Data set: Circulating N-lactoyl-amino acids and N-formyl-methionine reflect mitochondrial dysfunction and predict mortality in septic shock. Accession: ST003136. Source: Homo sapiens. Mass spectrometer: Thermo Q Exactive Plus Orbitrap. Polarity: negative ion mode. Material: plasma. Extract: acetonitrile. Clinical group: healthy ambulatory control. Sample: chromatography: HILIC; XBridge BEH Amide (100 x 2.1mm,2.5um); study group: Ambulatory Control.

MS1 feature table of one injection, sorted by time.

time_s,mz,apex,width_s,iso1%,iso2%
219,318.968,6.0e4,6,-,-
219,836.008,5.6e4,17,64,-
219,125.900,4.8e4,25,-,-
219,127.943,3.7e4,23,-,-
220,264.101,7.1e5,5,-,-
220,140.976,5.6e5,21,-,-
220,142.973,5.3e5,21,-,-
220,249.042,5.3e5,6,24,-
220,127.051,4.5e5,5,-,-
220,168.030,4.0e5,5,-,-
220,195.976,3.1e5,20,-,-
220,302.115,2.8e5,5,-,-
220,89.970,2.6e5,24,-,-
220,447.094,2.0e5,5,-,-
220,245.093,1.9e5,6,-,-
220,125.946,1.8e5,13,-,-
220,288.779,1.3e5,15,-,-
220,123.949,1.2e5,27,-,-
220,499.092,1.2e5,5,-,-
220,108.920,1.1e5,15,-,-
220,123.048,1.1e5,10,-,-
220,126.056,8.0e4,6,-,-
220,330.481,7.1e4,6,-,-
220,329.483,6.5e4,16,-,-
220,498.990,6.3e4,11,-,-
220,303.980,6.2e4,5,-,-
220,695.332,5.9e4,15,-,-
220,694.667,5.3e4,12,-,-
220,302.928,5.1e4,17,-,-
220,500.322,5.0e4,10,-,-
220,301.983,4.9e4,11,-,-
220,316.970,4.8e4,5,-,-
220,355.984,4.7e4,15,-,-
220,839.337,4.1e4,20,-,-
220,94.972,3.8e4,17,-,-
220,838.505,3.0e4,11,-,-
222,166.018,8.6e5,5,-,-
222,128.035,8.2e5,8,-,-
222,129.056,6.5e5,22,7,-
222,112.999,6.3e5,8,11,14
